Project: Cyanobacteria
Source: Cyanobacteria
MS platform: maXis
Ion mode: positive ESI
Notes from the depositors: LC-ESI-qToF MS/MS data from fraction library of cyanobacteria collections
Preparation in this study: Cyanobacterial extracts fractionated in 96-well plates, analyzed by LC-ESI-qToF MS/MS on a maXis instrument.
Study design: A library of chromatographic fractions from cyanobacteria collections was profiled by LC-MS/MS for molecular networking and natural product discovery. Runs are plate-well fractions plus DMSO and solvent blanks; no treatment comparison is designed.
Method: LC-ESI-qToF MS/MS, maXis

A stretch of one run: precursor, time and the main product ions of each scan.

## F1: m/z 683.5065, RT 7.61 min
	353.173 | 100
	354.174 | 29
	271.093 | 20
	189.015 | 15
	171.005 | 8
	355.180 | 7

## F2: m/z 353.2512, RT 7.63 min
	271.092 | 100
	189.015 | 40
	272.097 | 20
	295.272 | 9
	171.006 | 8
	190.022 | 8
	195.223 | 7
	173.998 | 7
	270.300 | 7
	274.194 | 7
	331.309 | 6
	350.973 | 6
	316.992 | 6
	273.099 | 6
	313.181 | 6
	141.134 | 6
	207.037 | 5
	220.931 | 5
	297.172 | 5
	288.918 | 5
	311.886 | 5
	267.152 | 5

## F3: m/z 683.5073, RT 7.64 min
	353.172 | 100
	354.176 | 24
	271.093 | 19
	189.015 | 18
	171.003 | 7
	355.171 | 5
	272.100 | 4

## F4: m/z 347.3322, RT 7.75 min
	151.098 | 100
	345.080 | 85
	214.187 | 82
	179.120 | 77
	185.151 | 73
	322.390 | 73
	323.337 | 73
	345.114 | 73
	345.154 | 72
	273.154 | 65
	217.194 | 63
	278.883 | 60
	327.980 | 58

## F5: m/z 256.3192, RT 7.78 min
	195.913 | 100
	218.118 | 63
	95.086 | 59
	183.921 | 55
	236.137 | 55
	241.203 | 54

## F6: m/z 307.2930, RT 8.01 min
	305.157 | 100
	215.058 | 18
	261.111 | 18
	266.119 | 18
	203.062 | 17
	203.178 | 15
	261.079 | 13
	169.907 | 13
	305.248 | 10

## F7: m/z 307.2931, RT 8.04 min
	305.157 | 100
	149.035 | 16
	179.061 | 16
	305.249 | 15
	248.158 | 15
	223.151 | 15
	129.987 | 15
	107.966 | 14
	219.053 | 14
	260.263 | 12
	155.160 | 12
	147.079 | 11
	261.185 | 11

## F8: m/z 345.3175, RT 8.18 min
	149.018 | 100
	283.201 | 94
	284.190 | 94
	324.109 | 94
	330.252 | 94
	114.094 | 88
	277.176 | 82
	343.186 | 82
	241.229 | 78
	203.175 | 76
	343.332 | 73

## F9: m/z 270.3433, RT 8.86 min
	251.210 | 100
	79.991 | 98
	208.869 | 96
	222.975 | 94
	99.041 | 90
	159.116 | 87
	173.130 | 87
	189.976 | 87
	129.984 | 85
	162.035 | 83
	158.965 | 77
	252.985 | 77
	142.077 | 73

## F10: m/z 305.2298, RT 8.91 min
	153.087 | 100
	149.033 | 98
	172.871 | 98
	220.926 | 74
	285.182 | 72
	303.137 | 65
	303.217 | 65
	303.099 | 50

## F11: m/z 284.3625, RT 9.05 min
	102.092 | 100
	265.255 | 95
	116.107 | 79
	158.965 | 72
	268.294 | 71
	206.201 | 64
	252.160 | 64
	243.879 | 57

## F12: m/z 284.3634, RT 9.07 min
	215.072 | 100
	187.154 | 88
	189.864 | 81
	206.192 | 71
	121.099 | 69
	209.192 | 64
	272.948 | 64
	113.937 | 61
	222.907 | 61

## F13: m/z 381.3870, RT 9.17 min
	141.125 | 100
	301.108 | 95
	379.110 | 93
	239.001 | 86
	109.102 | 77
	378.327 | 77
	379.155 | 75
	181.034 | 73
	107.086 | 71
	166.170 | 71
	185.118 | 71
	226.945 | 71
	247.835 | 71
	135.000 | 70
	261.256 | 70
	187.140 | 68
	158.963 | 66
	268.937 | 66
	245.121 | 64
	289.849 | 64
	315.141 | 62
	379.205 | 57

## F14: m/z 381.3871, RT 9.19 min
	109.104 | 100
	379.195 | 71
	378.784 | 57
	307.000 | 52
	264.932 | 50
	246.946 | 47
	127.112 | 45
	296.918 | 43
	297.123 | 43
	166.096 | 41
	313.219 | 41
	379.160 | 40
	128.116 | 39
	335.871 | 39
	341.119 | 39
	243.948 | 38
	349.137 | 37
	303.149 | 36
	358.131 | 36
	365.337 | 26

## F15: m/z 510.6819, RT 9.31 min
	508.548 | 100
	493.554 | 95
	286.304 | 88
	282.315 | 83
	507.797 | 76
	254.281 | 72
	258.283 | 66
	352.390 | 66
	507.294 | 62
	217.950 | 60
	139.152 | 59
	260.234 | 57
	240.267 | 55
	507.328 | 55
	247.072 | 54
	508.328 | 54
	441.771 | 51
	289.156 | 50
	185.010 | 49
	387.129 | 48
	471.328 | 48
	226.946 | 46

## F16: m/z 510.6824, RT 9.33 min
	282.314 | 100
	508.338 | 47
	507.808 | 46
	507.307 | 41
	507.617 | 32
	442.010 | 30
	468.240 | 27
	449.804 | 27
	258.278 | 24
	286.318 | 24
	502.684 | 24
	362.922 | 23
	306.902 | 23
	373.221 | 22
	481.032 | 22
	450.838 | 22
	455.306 | 22
	508.540 | 22
	510.683 | 22
	254.276 | 21
	308.903 | 21
	236.969 | 20

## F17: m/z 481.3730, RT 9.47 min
	478.785 | 100
	441.297 | 83
	253.140 | 80
	478.228 | 80
	478.276 | 80
	157.083 | 76
	311.213 | 76
	443.277 | 75
	434.709 | 73
	466.345 | 73
	349.183 | 71
	258.278 | 68
	441.339 | 68
	311.031 | 64
	402.086 | 64
	423.327 | 64
	448.393 | 64
	478.311 | 64
	411.227 | 63
	481.375 | 63
	450.169 | 61

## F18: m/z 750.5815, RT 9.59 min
	709.380 | 100
	711.377 | 60
	712.382 | 46
	710.383 | 35
	747.837 | 14
	747.443 | 11
	385.243 | 10
	359.803 | 10
	495.339 | 9
	521.206 | 9
	709.636 | 9
	226.952 | 9
	746.892 | 9
	265.954 | 8
	316.939 | 8
	693.346 | 8
	614.116 | 8
	200.945 | 8
	700.696 | 8
	710.017 | 8
	394.976 | 8
	463.882 | 8

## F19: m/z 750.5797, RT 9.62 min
	709.380 | 100
	711.377 | 56
	710.382 | 50
	712.383 | 26
	226.949 | 12
	693.345 | 11
	272.970 | 11
	400.790 | 10
	148.959 | 10
	328.207 | 9
	441.288 | 9
	708.333 | 9
	289.932 | 8
	309.191 | 8
	676.134 | 8
	158.964 | 8
	713.376 | 8
	350.180 | 8
	396.203 | 8
	714.404 | 8
	269.960 | 7
	477.027 | 7

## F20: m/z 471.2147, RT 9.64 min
	172.115 | 100
	469.286 | 91
	116.053 | 48
	468.311 | 29
	469.321 | 29
	269.951 | 24
	359.132 | 23
	331.944 | 23
	322.261 | 22
	406.936 | 22
	199.127 | 19
	217.957 | 19
	265.961 | 19
	359.886 | 19
	133.084 | 19
	236.970 | 19
	387.820 | 19
	178.931 | 19
	469.244 | 19
	200.950 | 18
	232.923 | 18
	341.110 | 18

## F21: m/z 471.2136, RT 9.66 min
	469.296 | 100
	116.052 | 64
	172.114 | 32
	184.886 | 31
	469.348 | 31
	286.031 | 29
	268.973 | 29
	469.379 | 25
	200.948 | 22
	441.267 | 21
	161.799 | 21
	174.107 | 20
	173.125 | 20
	381.307 | 20
	266.958 | 19
	314.249 | 19
	163.123 | 18
	314.680 | 18
	157.021 | 17
	128.137 | 16
	255.160 | 16
	140.069 | 16

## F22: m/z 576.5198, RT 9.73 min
	573.909 | 100
	573.846 | 75
	574.403 | 58
	362.927 | 50
	565.881 | 49
	574.363 | 49
	183.118 | 48
	442.868 | 47
	369.893 | 46
	565.393 | 44
	304.975 | 42
	346.807 | 42
	573.288 | 42
	273.898 | 41
	296.206 | 41
	133.082 | 40
	342.194 | 40
	543.392 | 40
	574.893 | 40
	381.439 | 39
	439.250 | 39
	365.848 | 37

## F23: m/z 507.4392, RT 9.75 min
	282.317 | 100
	492.557 | 97
	254.285 | 80
	505.327 | 66
	258.281 | 52
	442.865 | 47
	219.092 | 46
	493.547 | 45
	498.297 | 45
	212.090 | 44
	471.096 | 44
	332.815 | 43
	476.666 | 43
	226.949 | 41
	374.985 | 41
	283.316 | 39
	260.881 | 38
	268.295 | 38
	447.340 | 38
	255.287 | 37
	496.320 | 37
	196.206 | 35

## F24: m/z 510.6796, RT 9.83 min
	282.315 | 100
	254.281 | 79
	507.806 | 44
	508.339 | 43
	226.953 | 38
	397.788 | 37
	507.316 | 36
	492.552 | 34
	306.891 | 32
	493.550 | 30
	482.969 | 27
	255.287 | 26
	232.121 | 24
	268.299 | 23
	239.051 | 23
	338.395 | 23
	427.209 | 22
	141.159 | 21
	309.316 | 21
	259.039 | 21
	286.306 | 21
	318.787 | 20

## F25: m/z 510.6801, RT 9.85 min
	254.283 | 100
	507.302 | 61
	306.889 | 56
	508.328 | 42
	507.801 | 38
	283.314 | 37
	258.274 | 36
	493.563 | 36
	508.552 | 34
	255.284 | 33
	158.969 | 31
	283.124 | 31
	441.284 | 28
	492.555 | 28
	492.566 | 28
	393.365 | 27
	508.180 | 26
	286.303 | 25
	453.786 | 25
	282.329 | 24
	470.346 | 24
	262.900 | 24

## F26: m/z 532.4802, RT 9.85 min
	521.355 | 100
	522.266 | 71
	332.837 | 68
	530.325 | 64
	529.826 | 62
	521.389 | 60
	421.266 | 55
	177.113 | 54
	463.257 | 54
	335.285 | 53
	529.013 | 53
	226.947 | 49
	253.292 | 49
	355.289 | 48
	494.282 | 48
	454.859 | 46
	529.305 | 44
	223.063 | 43
	408.785 | 43
	416.777 | 43
	522.375 | 41
	525.285 | 41

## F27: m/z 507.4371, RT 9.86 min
	282.314 | 100
	258.276 | 54
	306.896 | 51
	492.551 | 45
	433.258 | 41
	387.013 | 33
	488.297 | 33
	497.312 | 32
	166.017 | 29
	254.280 | 29
	259.296 | 28
	424.908 | 28
	437.314 | 28
	373.177 | 27
	200.103 | 26
	437.244 | 26
	231.201 | 26
	286.313 | 26
	314.892 | 26
	276.327 | 25
	422.815 | 25
	427.282 | 24

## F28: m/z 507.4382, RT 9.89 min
	492.553 | 100
	254.285 | 94
	254.144 | 56
	493.541 | 54
	282.312 | 49
	505.328 | 44
	499.348 | 39
	286.312 | 39
	258.280 | 32
	144.077 | 30
	296.199 | 29
	379.251 | 28
	127.035 | 27
	373.214 | 27
	187.054 | 26
	240.277 | 26
	325.828 | 26
	185.113 | 25
	270.326 | 25
	302.153 | 25
	199.135 | 24
	359.795 | 24

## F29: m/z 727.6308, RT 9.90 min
	226.946 | 100
	307.241 | 100
	318.879 | 93
	200.953 | 85
	185.891 | 81
	220.938 | 81
	518.742 | 81
	158.961 | 76
	592.813 | 75
	686.447 | 75
	407.959 | 73
	623.838 | 73
	657.368 | 73
	317.910 | 69
	197.104 | 68
	231.927 | 68
	603.218 | 68
	299.185 | 66
	320.870 | 66
	507.317 | 66
	725.588 | 64
	254.870 | 63

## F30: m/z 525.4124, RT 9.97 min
	523.600 | 100
	522.593 | 89
	184.889 | 46
	173.076 | 31
	520.541 | 28
	182.891 | 28
	320.853 | 27
	523.269 | 27
	388.857 | 26
	386.972 | 23
	291.226 | 22
	275.975 | 22
	317.913 | 22
	522.754 | 22
	252.879 | 21
	522.541 | 21
	523.353 | 21
	389.858 | 21
	463.254 | 21
	521.422 | 21

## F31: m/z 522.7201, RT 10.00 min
	489.315 | 100
	488.333 | 93
	268.187 | 91
	184.887 | 76
	217.108 | 75
	252.904 | 75
	144.074 | 72
	388.854 | 67
	490.310 | 67
	270.314 | 66
	271.013 | 66
	519.470 | 66
	452.317 | 64
	520.591 | 64
	244.125 | 63
	444.359 | 63
	158.958 | 61
	142.958 | 58
	271.311 | 58
	320.858 | 57
	456.835 | 57
	504.340 | 57

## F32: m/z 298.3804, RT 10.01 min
	184.887 | 100
	226.948 | 100
	296.147 | 70
	296.195 | 66
	296.289 | 65
	182.892 | 62
	176.792 | 61
	220.939 | 60
	252.872 | 56
	173.136 | 51
	284.257 | 49
	257.248 | 48
	251.151 | 44

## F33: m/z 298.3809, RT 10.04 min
	184.889 | 100
	209.127 | 60
	133.084 | 57
	257.249 | 51
	228.952 | 49
	259.286 | 45
	200.868 | 43
	252.883 | 42
	259.167 | 42
	266.158 | 40
	280.146 | 39
	114.133 | 38
	227.902 | 38

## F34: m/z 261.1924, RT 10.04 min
	259.081 | 100
	121.967 | 54
	259.109 | 51
	83.865 | 50
	102.951 | 44
	259.289 | 39

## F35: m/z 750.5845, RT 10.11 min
	709.381 | 100
	711.381 | 54
	710.382 | 37
	712.382 | 25
	693.349 | 10
	713.377 | 8
	695.349 | 5
	226.953 | 4
	653.305 | 4
	696.343 | 4
	714.377 | 4
	712.481 | 3

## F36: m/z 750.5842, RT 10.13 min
	709.380 | 100
	711.377 | 69
	710.381 | 39
	712.381 | 14
	226.951 | 6
	693.346 | 4
	713.391 | 3

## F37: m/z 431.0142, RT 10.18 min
	226.951 | 100
	158.964 | 20
	429.317 | 19
	320.871 | 12
	227.952 | 11
	415.249 | 10
	429.167 | 9
	362.925 | 8
	387.267 | 8
	429.251 | 8
	223.262 | 7
	428.219 | 7
	239.143 | 6
	315.852 | 6
	184.889 | 6
	294.933 | 6
	228.961 | 6
	292.910 | 6
	416.259 | 6

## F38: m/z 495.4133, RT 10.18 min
	226.952 | 100
	362.924 | 32
	493.557 | 30
	254.296 | 29
	449.117 | 24
	263.132 | 23
	492.800 | 22
	425.243 | 22
	492.296 | 22
	487.957 | 21
	158.956 | 21
	219.101 | 21
	409.134 | 21
	240.283 | 20
	271.899 | 20
	292.291 | 19
	226.050 | 18
	437.237 | 18
	357.008 | 18
	493.228 | 18
	455.312 | 17
	455.346 | 17

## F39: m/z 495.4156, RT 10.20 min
	226.950 | 100
	158.967 | 27
	463.281 | 20
	128.143 | 19
	337.810 | 18
	363.799 | 18
	264.127 | 17
	493.331 | 17
	307.148 | 16
	356.955 | 16
	471.774 | 16
	268.295 | 16
	357.158 | 16
	453.314 | 16
	360.894 | 15
	413.270 | 15
	492.534 | 15
	195.121 | 15
	225.189 | 15
	415.299 | 15
	430.904 | 15
	294.929 | 15

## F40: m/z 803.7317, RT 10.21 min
	413.265 | 100
	414.267 | 29
	301.138 | 11
	171.004 | 4

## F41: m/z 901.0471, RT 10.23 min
	510.560 | 100
	511.563 | 44
	226.949 | 21
	512.569 | 14
	427.244 | 11
	405.027 | 8
	197.977 | 7
	379.052 | 6
	566.883 | 6
	641.605 | 5
	430.918 | 5
	165.085 | 5
	413.268 | 5
	288.034 | 5
	205.078 | 5
	453.297 | 5
	898.668 | 5
	566.934 | 5
	672.784 | 5
	831.115 | 5
	897.592 | 5
	410.693 | 5

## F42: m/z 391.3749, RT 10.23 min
	149.022 | 100
	167.035 | 18
	150.024 | 12
	389.105 | 6
	312.340 | 6
	376.867 | 6
	151.037 | 6
	389.181 | 6
	370.111 | 5
	149.065 | 5
	184.880 | 5
	389.219 | 5
	158.961 | 5
	389.253 | 5
	114.131 | 5
	186.877 | 4
	229.078 | 4
	236.987 | 4
	281.163 | 4
	320.872 | 4
	325.070 | 4
	279.158 | 4

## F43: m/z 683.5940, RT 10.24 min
	430.912 | 100
	226.951 | 97
	305.157 | 81
	404.911 | 77
	681.412 | 72
	325.081 | 70
	613.333 | 70
	293.162 | 60
	680.460 | 60
	284.264 | 58
	320.872 | 56
	362.936 | 56
	566.896 | 54
	660.808 | 54
	277.916 | 53
	290.921 | 52
	390.842 | 52
	265.970 | 51
	405.171 | 51
	413.265 | 51
	481.893 | 49
	619.304 | 49

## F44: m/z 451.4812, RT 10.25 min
	413.264 | 100
	419.253 | 38
	449.292 | 23
	169.120 | 22
	329.996 | 21
	381.290 | 20
	273.107 | 18
	388.423 | 18
	294.008 | 17
	371.114 | 17
	389.207 | 17
	414.256 | 16
	256.257 | 16
	366.125 | 16
	449.195 | 16
	411.254 | 15
	409.267 | 15
	367.139 | 14

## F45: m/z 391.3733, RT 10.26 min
	149.022 | 100
	389.253 | 75
	167.039 | 67
	121.032 | 59
	389.217 | 55
	279.158 | 53
	252.879 | 50
	303.843 | 49
	226.954 | 48
	109.100 | 47
	327.161 | 47
	306.903 | 45
	389.093 | 45
	158.964 | 43
	241.877 | 41
	389.161 | 39

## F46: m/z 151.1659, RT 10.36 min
	135.104 | 100
	120.080 | 30
	121.084 | 19
	134.097 | 19
	136.108 | 17
	133.075 | 13
	151.169 | 13
	149.017 | 8
	134.915 | 8
	135.042 | 8
	106.061 | 8
	123.099 | 8
	137.103 | 8

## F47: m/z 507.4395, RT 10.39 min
	282.313 | 100
	492.546 | 94
	254.281 | 80
	493.545 | 78
	268.295 | 61
	505.322 | 35
	258.279 | 34
	301.188 | 34
	505.193 | 34
	438.251 | 33
	253.176 | 30
	256.253 | 30
	504.349 | 30
	286.313 | 28
	299.120 | 28
	337.107 | 28
	459.212 | 28
	296.329 | 27
	368.943 | 27
	211.122 | 26
	427.300 | 26
	458.279 | 26

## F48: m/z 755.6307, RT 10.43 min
	711.380 | 100
	712.384 | 90
	710.388 | 24
	226.950 | 16
	713.383 | 16
	695.364 | 9
	632.435 | 8
	736.147 | 8
	465.202 | 7
	441.312 | 7
	709.474 | 7
	697.367 | 6
	525.297 | 6
	158.967 | 6
	430.916 | 6
	137.134 | 6
	654.298 | 6
	253.076 | 6
	752.407 | 6
	129.985 | 5
	301.023 | 5
	684.429 | 5

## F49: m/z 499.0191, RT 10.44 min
	226.952 | 100
	158.962 | 20
	294.935 | 20
	362.926 | 15
	497.246 | 11
	496.544 | 10
	201.089 | 9
	348.915 | 9
	455.130 | 9
	162.940 | 8
	388.855 | 8
	496.235 | 8
	458.336 | 8
	298.870 | 8
	320.861 | 8
	430.911 | 8
	497.306 | 7
	140.064 | 7
	183.065 | 7
	239.956 | 7
	311.195 | 7
	458.967 | 7

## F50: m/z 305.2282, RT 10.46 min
	303.138 | 100
	303.112 | 35
	303.168 | 32
	258.864 | 28
	239.984 | 26
	183.059 | 24

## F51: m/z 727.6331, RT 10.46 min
	524.821 | 100
	252.876 | 62
	592.825 | 52
	332.209 | 43
	240.271 | 41
	557.970 | 41
	320.868 | 40
	704.959 | 40
	267.124 | 37
	281.260 | 36
	339.249 | 36
	318.877 | 35
	725.568 | 35
	309.895 | 34
	386.223 | 34
	294.944 | 33
	658.367 | 33
	301.176 | 32
	702.879 | 31
	164.118 | 31
	480.258 | 31
	725.076 | 31

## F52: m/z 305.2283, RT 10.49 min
	303.141 | 100
	166.874 | 56
	150.129 | 51
	194.912 | 47
	265.140 | 45
	303.115 | 43
	216.892 | 41
	134.091 | 40
	287.696 | 40
	303.182 | 39

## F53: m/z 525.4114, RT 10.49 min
	522.594 | 100
	523.599 | 98
	265.957 | 39
	185.883 | 34
	523.385 | 29
	522.551 | 28
	287.079 | 27
	317.910 | 27
	307.178 | 25
	523.274 | 25
	252.876 | 22
	226.951 | 22
	184.891 | 21
	388.850 | 21
	490.831 | 21
	522.801 | 21
	518.706 | 21
	311.191 | 20
	442.299 | 20
	97.099 | 19
	215.050 | 19
	457.301 | 19

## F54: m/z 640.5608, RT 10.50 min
	569.323 | 100
	158.961 | 89
	283.267 | 88
	300.994 | 71
	358.848 | 62
	401.962 | 62
	309.131 | 60
	226.948 | 59
	573.348 | 58
	365.125 | 57
	226.981 | 54
	404.927 | 54
	419.274 | 54
	301.168 | 52
	570.355 | 52
	409.174 | 50
	164.061 | 49
	215.085 | 48
	243.110 | 48
	637.489 | 47
	638.585 | 47
	347.166 | 46

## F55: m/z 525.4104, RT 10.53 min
	522.593 | 100
	523.597 | 45
	388.856 | 21
	122.099 | 17
	254.147 | 17
	184.887 | 16
	389.867 | 16
	298.340 | 15
	427.310 | 15
	455.261 | 14
	523.289 | 14
	227.743 | 13
	226.950 | 13
	270.313 | 13
	310.167 | 13
	387.157 | 13
	458.945 | 13
	487.066 | 13
	489.779 | 13
	387.241 | 12
	455.320 | 12
	492.266 | 12

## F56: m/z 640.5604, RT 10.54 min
	637.413 | 100
	226.955 | 98
	571.311 | 73
	331.176 | 66
	158.959 | 60
	326.946 | 59
	283.259 | 58
	300.971 | 56
	498.838 | 53
	122.127 | 52
	298.202 | 52
	608.385 | 52
	438.875 | 48
	611.422 | 48
	252.911 | 46
	569.315 | 46
	638.603 | 46
	281.948 | 45
	249.210 | 44
	481.989 | 44
	583.882 | 44
	311.293 | 43

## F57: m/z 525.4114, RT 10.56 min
	522.594 | 100
	523.595 | 82
	522.826 | 28
	184.888 | 28
	523.308 | 27
	200.903 | 21
	321.858 | 20
	388.846 | 20
	499.346 | 19
	523.358 | 19
	181.123 | 18
	185.910 | 18
	150.124 | 17
	158.964 | 17
	255.930 | 17
	325.057 | 17
	282.309 | 16
	436.499 | 16
	523.263 | 16
	250.963 | 16
	252.880 | 15
	256.966 | 15

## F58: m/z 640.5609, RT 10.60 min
	226.953 | 100
	569.309 | 95
	637.468 | 87
	374.893 | 80
	362.928 | 72
	432.824 | 71
	202.990 | 68
	287.191 | 67
	305.181 | 67
	638.364 | 65
	623.324 | 64
	464.903 | 63
	611.429 | 63
	122.103 | 61
	371.169 | 60
	606.342 | 60
	453.333 | 59
	510.803 | 59
	598.329 | 59
	229.996 | 57
	151.964 | 56
	246.832 | 52

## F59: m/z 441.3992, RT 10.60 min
	438.238 | 100
	226.955 | 80
	371.158 | 67
	158.965 | 54
	330.181 | 50
	421.465 | 49
	307.953 | 47
	127.013 | 46
	129.988 | 44
	308.881 | 44
	313.139 | 44
	291.217 | 42
	330.847 | 42
	153.850 | 40
	197.980 | 38
	439.332 | 38
	437.780 | 37
	438.429 | 37
	419.221 | 36
	301.130 | 35
	306.883 | 34
	340.860 | 34

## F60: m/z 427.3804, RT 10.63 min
	226.949 | 100
	425.254 | 24
	158.963 | 24
	311.290 | 17
	158.991 | 13
	425.357 | 12
	425.507 | 11
	220.928 | 10
	359.131 | 10
	424.759 | 9
	148.032 | 8
	280.333 | 8
	83.901 | 8
	90.976 | 8
	231.080 | 8
	273.068 | 8
	343.174 | 8
	359.229 | 8
	332.394 | 7
	228.266 | 7
	156.981 | 7
	254.036 | 7

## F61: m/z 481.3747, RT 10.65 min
	441.296 | 100
	442.298 | 34
	232.134 | 13
	419.221 | 11
	218.916 | 10
	122.097 | 9
	275.960 | 9
	479.773 | 9
	439.284 | 8
	256.261 | 8
	415.178 | 8
	437.355 | 8
	479.534 | 8
	430.925 | 7
	479.264 | 6

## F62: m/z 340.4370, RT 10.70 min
	271.128 | 100
	326.185 | 84
	214.085 | 74
	279.128 | 70
	295.050 | 70

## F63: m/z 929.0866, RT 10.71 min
	510.560 | 100
	511.565 | 39
	512.566 | 13
	226.952 | 9
	441.298 | 8
	660.802 | 8
	430.917 | 7
	158.965 | 6
	513.981 | 5
	281.934 | 4
	447.803 | 4
	332.909 | 4
	498.903 | 4
	205.087 | 4
	730.781 | 4
	227.960 | 4
	406.956 | 4
	362.923 | 4
	690.065 | 4
	448.161 | 3
	473.180 | 3
	513.867 | 3
